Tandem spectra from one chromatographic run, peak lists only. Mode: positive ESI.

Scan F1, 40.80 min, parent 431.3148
strong (>30%): 413.3813 375.3116 320.9467 318.9561 289.0517 125.0342
medium (5-30%): 415.3777 414.4166 386.3770 376.3386 371.1758 348.8295 343.1439 322.0355 320.1066 307.2475 293.3334 291.2788 273.0846 271.8437 210.9763 208.9537 141.1222 139.1681
weak (<5%): 395.4094 373.1603 333.4152 311.3838

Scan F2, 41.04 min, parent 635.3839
strong (>30%): 457.2505 401.1874
medium (5-30%): 579.3230 523.2609 429.2183 373.1585 345.1248
weak (<5%): 635.3888

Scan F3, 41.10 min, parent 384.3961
strong (>30%): 366.3728 323.3305 310.3100
medium (5-30%): 128.9540 103.0755
weak (<5%): 340.3000 304.8435 249.8514 200.7908 131.0849 96.8619

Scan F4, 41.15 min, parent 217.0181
strong (>30%): 199.1343 172.9657 156.9594 154.9778
medium (5-30%): 200.0909 189.0836 176.0447 158.1707 129.0821 123.0985 114.0942 111.0789
weak (<5%): 144.8327 143.0190

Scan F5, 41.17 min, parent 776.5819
strong (>30%): 758.6225 183.9655
medium (5-30%): 759.6330 591.5885 577.6288
weak (<5%): 717.5817 610.5426 573.4031 512.3618

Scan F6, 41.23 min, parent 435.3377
strong (>30%): 417.3326 322.9369 295.2065 294.2103 276.2360 127.1134
medium (5-30%): 418.2655 399.4883 379.2180 377.4459 376.4085 373.2892 351.0620 334.8681 324.2934 321.0780 309.3098 308.1669 307.1276 291.2180 290.2854 277.1564 275.2655 142.1364 141.0234 128.0656 99.0907 85.0653

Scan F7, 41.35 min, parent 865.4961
strong (>30%): 865.4962 527.2140 509.2039 463.2198
medium (5-30%): 481.2296 373.2112 198.9743 176.9926 142.9481 124.9374
weak (<5%): 583.2393 537.2544

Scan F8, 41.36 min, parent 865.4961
strong (>30%): 509.2667 463.3483
medium (5-30%): 847.6194 510.3301 464.3095
weak (<5%): 848.5849 527.3224

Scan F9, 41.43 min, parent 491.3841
strong (>30%): 473.5338
medium (5-30%): 482.9805 474.5336 461.4429 446.7325 445.4908 435.2938 433.4195 432.4077 431.4351 417.5144 411.3731 406.1525 401.4452 395.2198 305.2280 291.2708 270.2594 251.2351 250.1950 225.1727 157.0000
weak (<5%): 434.2063 403.4635 371.2702 301.2905 151.0152 129.1070

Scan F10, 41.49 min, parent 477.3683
strong (>30%): 460.3785 459.4691
medium (5-30%): 461.6977 449.2452 432.2947 419.3585 392.3239 379.3109 349.1757 268.1396 221.0664 122.9651
weak (<5%): 468.9351 435.4675 421.3250 413.3585 393.2656 369.3346 361.2640 348.3226 289.1548 256.1898 194.1927

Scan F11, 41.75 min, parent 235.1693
strong (>30%): 217.1726 193.0116 179.1896 175.0922
medium (5-30%): 218.1721 207.1544 193.8621 191.2122 155.0834 147.0213 137.1528 135.0493 131.0334 121.0599 83.0956
weak (<5%): 206.2119 203.2396 189.2104 178.2307 159.1816 138.9987 112.9511 81.0060

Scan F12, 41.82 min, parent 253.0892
strong (>30%): 235.1646 211.0569 192.9901
medium (5-30%): 236.2934 217.1958 207.2134 197.1613 195.1350 169.0569 150.8722 138.0538 135.0874
weak (<5%): 237.9747 225.2818 217.9822 199.1083 175.9496 124.0595 113.1475

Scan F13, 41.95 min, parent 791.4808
strong (>30%): 791.4805 481.2304 463.2197 453.1992
medium (5-30%): 435.1884 184.0733 176.9923 142.9480 124.9375
weak (<5%): 737.1745 606.5538 583.2017 537.2627 509.2255 482.2294 353.2893 327.0249 264.7611 223.8255 216.1955 198.9746 130.8796 112.0594 103.0573

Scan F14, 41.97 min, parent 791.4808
strong (>30%): 606.6334 463.2548
medium (5-30%): 773.7331 605.6707 481.3207 464.3017 436.2448 435.2377
weak (<5%): 731.6324 453.3168

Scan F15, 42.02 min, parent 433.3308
strong (>30%): 307.1993 293.1736 289.0934 275.0975 141.0943 127.0421 85.0692
medium (5-30%): 148.9526 99.0201
weak (<5%): 287.6950

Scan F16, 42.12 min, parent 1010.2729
strong (>30%): 654.2354 636.2656
medium (5-30%): 992.8959 340.0462
weak (<5%): 925.5656 865.7108

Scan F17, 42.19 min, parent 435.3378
strong (>30%): 417.4479 323.0730 291.2831 290.1303 277.2853 276.2301 142.1469 141.1338 128.0573 127.1210
medium (5-30%): 418.3905 389.4489 375.1761 353.1666 350.3841 325.0941 324.1342 321.0752 309.2607 308.2523 295.1687 294.2787 293.2331 289.1006 275.2623 129.0915 100.1360 86.1177

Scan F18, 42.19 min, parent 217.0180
strong (>30%): 217.0181
medium (5-30%): 173.0810 155.0703 111.0437
weak (<5%): 199.0968 173.1056 157.0966 131.0842 131.0437 129.0541

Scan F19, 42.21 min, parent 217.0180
strong (>30%): 199.0507 173.0784 157.0869 155.0787
medium (5-30%): 189.1869 175.1139 130.1089 128.9098 111.0523
weak (<5%): 214.2556 146.9991

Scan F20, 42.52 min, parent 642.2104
strong (>30%): 593.1512 445.2181 371.1951
medium (5-30%): 625.5993 624.5856 623.8182 620.8215 607.0693 579.3303 511.5271 429.0080 388.7683 355.2018 341.4141 336.3500 287.2240
weak (<5%): 612.6765 612.0582 610.7728 598.3826 594.8107 582.4368 564.6712 557.4670 556.6001 243.2844 209.0032 207.0468

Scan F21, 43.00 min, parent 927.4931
strong (>30%): 286.9594
medium (5-30%): 842.5635 663.5777
weak (<5%): 909.4271 671.3801

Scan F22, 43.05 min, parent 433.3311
strong (>30%): 289.1079 275.0651 141.0521 127.0443 85.0732
medium (5-30%): 307.1513 293.1471 148.9304 99.0428
weak (<5%): 320.9142

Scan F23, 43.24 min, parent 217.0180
strong (>30%): 199.0363 173.0081 157.0256 155.0307
medium (5-30%): 175.0625 158.0050 119.1475 111.0626
weak (<5%): 156.0299 128.9736 82.9797 69.0344 63.0614

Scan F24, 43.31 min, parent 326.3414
strong (>30%): 309.2139 308.2318 250.9697
medium (5-30%): 310.2430 290.9152 270.2731 269.1698 267.0302 266.0503 253.2912 249.2527 243.9162 228.2123 223.0705 174.9557
weak (<5%): 280.3145 244.9804 220.2266 199.9432 197.0491 140.1053 129.0191

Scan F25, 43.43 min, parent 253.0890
strong (>30%): 235.0846 211.1013 195.0171 193.0965
medium (5-30%): 235.9131 217.2388 209.1546 197.0843 177.0846 165.1629 153.1798 138.9738 138.0390 128.9958 123.0888
weak (<5%): 226.1240 191.0886 174.9540 137.0551 117.0375 113.0287 110.1165

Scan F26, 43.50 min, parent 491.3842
strong (>30%): 473.4959
medium (5-30%): 474.4385 465.1828 455.4899 446.3976 433.3782 415.8826 405.8882 371.2155 333.2884 289.3631 283.1900
weak (<5%): 447.4738 432.2499 418.4825 404.4618 391.2133 372.3531 341.1490 303.1155 279.2355 271.0819 269.2326 221.2538 217.1820 193.1421 179.1513 134.9563

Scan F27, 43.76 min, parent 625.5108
strong (>30%): 608.4774 607.4516 567.4493 541.0178
medium (5-30%): 577.9575 570.3182 569.5272 565.4846 539.3979 538.7858 513.2756 505.5445 487.4506 462.0612 455.5448 421.1475 381.1384 363.0187 341.3316 331.2603 314.3884 313.3437 291.2569 287.2128 244.9887 221.0854 171.1163 152.0200

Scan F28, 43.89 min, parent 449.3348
strong (>30%): 431.4294 389.3711 309.2766 308.2350
medium (5-30%): 432.3444 413.4810 407.4627 404.2400 391.3284 390.0691 379.4667 373.3441 365.0285 361.4243 333.3133 329.3023 307.1198 304.3316 290.1747 234.9288 207.1900 165.0831 151.0512 150.0141 142.1805 141.1139 86.0801 83.0160

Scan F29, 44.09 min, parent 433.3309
strong (>30%): 289.1438 275.1161 141.0506 127.0142
medium (5-30%): 307.1870 293.2114 148.9688 99.0292 85.0232
weak (<5%): 415.4037 321.0276 273.9709

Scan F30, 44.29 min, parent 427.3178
strong (>30%): 409.3040 269.1874
medium (5-30%): 410.3705 371.2570 367.3515 339.3157 315.2788 287.2603 217.1116 203.1136 185.1428 128.9557 111.0166
weak (<5%): 399.2882 381.2255 369.3484 365.3169 361.4231 352.3345 324.3986 321.1088 295.3029 281.1605 271.1622 259.2505 231.0630 189.1062

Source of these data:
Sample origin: Homo sapiens
MS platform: LTQ Orbitrap Velos
This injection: method: lipidomics, positive mode; material: Calu-3 2B4 cells; treatment: MERS-CoV expressing RFP infection; time: 0 hours
Dataset: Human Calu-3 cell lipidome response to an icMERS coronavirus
